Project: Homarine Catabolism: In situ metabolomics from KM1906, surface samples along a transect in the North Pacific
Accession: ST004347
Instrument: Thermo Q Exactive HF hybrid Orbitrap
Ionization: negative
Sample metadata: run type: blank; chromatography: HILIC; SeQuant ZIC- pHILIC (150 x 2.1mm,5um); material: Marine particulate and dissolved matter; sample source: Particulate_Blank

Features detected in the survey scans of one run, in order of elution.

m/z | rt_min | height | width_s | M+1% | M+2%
147.029 | 10.70 | 5.1e4 | 20 | - | -
61.036 | 10.70 | 5.0e4 | 7 | - | -
212.235 | 10.72 | 1.1e5 | 15 | - | -
270.066 | 10.72 | 7.3e4 | 56 | - | -
125.899 | 10.72 | 4.5e4 | 12 | - | -
195.039 | 10.72 | 4.5e4 | 9 | - | -
96.969 | 10.75 | 5.7e4 | 34 | - | -
61.003 | 10.75 | 3.9e4 | 10 | - | -
272.924 | 10.75 | 3.8e4 | 7 | - | -
61.970 | 10.76 | 4.4e4 | 11 | - | -
141.000 | 10.78 | 1.6e5 | 12 | - | -
297.153 | 10.78 | 4.8e4 | 12 | - | -
212.240 | 10.80 | 8.0e4 | 18 | - | -
151.039 | 10.80 | 5.5e4 | 15 | - | -
95.028 | 10.80 | 5.4e4 | 9 | - | -
87.008 | 10.80 | 4.7e4 | 27 | - | -
114.935 | 10.81 | 7.9e4 | 14 | - | -
208.949 | 10.81 | 6.0e4 | 23 | - | -
227.057 | 10.81 | 5.1e4 | 16 | - | -
473.283 | 10.81 | 4.7e4 | 13 | - | -
283.630 | 10.81 | 3.9e4 | 14 | - | -
339.200 | 10.83 | 5.2e4 | 45 | - | -
238.949 | 10.84 | 4.3e4 | 15 | - | -
91.021 | 10.86 | 2.1e5 | 46 | - | -
199.007 | 10.86 | 1.0e5 | 75 | - | -
227.202 | 10.86 | 5.2e4 | 39 | - | -
136.978 | 10.86 | 3.8e4 | 7 | - | -
281.249 | 10.87 | 4.2e4 | 11 | - | -
242.176 | 10.87 | 4.0e4 | 11 | - | -
61.017 | 10.89 | 2.5e5 | 12 | - | -
152.970 | 10.89 | 2.2e5 | 210 | - | -
101.023 | 10.89 | 7.1e4 | 148 | - | -
95.984 | 10.89 | 6.1e4 | 15 | - | -
141.965 | 10.89 | 4.4e4 | 37 | - | -
192.951 | 10.90 | 1.1e5 | 42 | - | -
148.112 | 10.90 | 6.1e4 | 15 | - | -
114.935 | 10.90 | 5.7e4 | 7 | - | -
195.050 | 10.92 | 6.7e4 | 97 | - | -
265.148 | 10.92 | 5.0e4 | 7 | - | -
116.949 | 10.93 | 1.7e5 | 83 | - | -
78.973 | 10.93 | 6.3e4 | 15 | - | -
193.973 | 10.96 | 4.4e4 | 7 | - | -
131.035 | 10.98 | 1.2e5 | 5 | - | -
133.051 | 10.98 | 8.6e4 | 5 | - | -
267.072 | 10.98 | 7.3e4 | 15 | - | -
149.046 | 10.98 | 6.7e4 | 5 | - | -
146.071 | 10.98 | 5.9e4 | 6 | - | -
138.913 | 10.98 | 4.5e4 | 5 | - | -
157.000 | 10.98 | 4.2e4 | 13 | - | -
234.921 | 10.99 | 1.2e5 | 20 | - | -
293.891 | 10.99 | 7.4e4 | 15 | - | -
292.892 | 11.01 | 2.6e5 | 19 | - | -
78.966 | 11.01 | 2.5e5 | 30 | - | -
145.051 | 11.01 | 2.4e5 | 8 | - | -
68.013 | 11.01 | 2.2e5 | 5 | - | -
82.029 | 11.01 | 1.8e5 | 5 | - | -
100.039 | 11.01 | 8.8e4 | 5 | - | -
108.019 | 11.01 | 6.8e4 | 5 | - | -
94.996 | 11.01 | 6.2e4 | 44 | - | -
288.909 | 11.01 | 5.3e4 | 7 | - | -
190.918 | 11.01 | 4.1e4 | 5 | - | -
156.943 | 11.02 | 2.3e5 | 118 | - | -
129.055 | 11.02 | 9.5e4 | 21 | - | -
339.904 | 11.02 | 8.4e4 | 80 | - | -
136.936 | 11.02 | 8.2e4 | 35 | - | -
311.902 | 11.02 | 7.6e4 | 29 | - | -
312.899 | 11.02 | 7.5e4 | 11 | - | -
72.992 | 11.02 | 6.4e4 | 29 | - | -
227.057 | 11.02 | 6.1e4 | 6 | - | -
297.153 | 11.02 | 4.6e4 | 14 | - | -
96.984 | 11.04 | 2.3e5 | 137 | - | -
233.924 | 11.04 | 1.5e5 | 24 | - | -
286.912 | 11.04 | 1.1e5 | 17 | - | -
189.077 | 11.04 | 6.0e4 | 16 | - | -
370.869 | 11.04 | 5.0e4 | 5 | - | -
192.911 | 11.04 | 4.7e4 | 29 | - | -
128.034 | 11.04 | 3.9e4 | 11 | - | -
310.902 | 11.07 | 3.0e5 | 23 | - | -
77.968 | 11.07 | 2.7e5 | 92 | - | -
136.957 | 11.07 | 1.6e5 | 112 | - | -
174.961 | 11.07 | 1.2e5 | 33 | - | -
293.176 | 11.07 | 7.8e4 | 36 | - | -
227.270 | 11.07 | 7.7e4 | 10 | - | -
206.163 | 11.07 | 7.1e4 | 41 | - | -
173.961 | 11.07 | 5.1e4 | 15 | - | -
103.998 | 11.07 | 4.8e4 | 14 | - | -
212.937 | 11.08 | 9.8e4 | 20 | - | -
61.036 | 11.08 | 4.5e4 | 21 | - | -
145.051 | 11.10 | 2.9e5 | 4 | - | -
94.931 | 11.10 | 8.4e4 | 16 | - | -
61.017 | 11.11 | 3.1e5 | 5 | - | -
166.022 | 11.11 | 9.4e4 | 32 | - | -
214.934 | 11.13 | 7.2e4 | 46 | - | -
114.935 | 11.13 | 5.7e4 | 19 | - | -
105.935 | 11.13 | 5.5e4 | 27 | - | -
270.928 | 11.13 | 5.3e4 | 15 | - | -
239.140 | 11.14 | 5.7e4 | 7 | - | -
137.986 | 11.16 | 4.3e4 | 11 | - | -
185.154 | 11.16 | 4.2e4 | 4 | - | -
187.061 | 11.17 | 5.6e4 | 11 | - | -
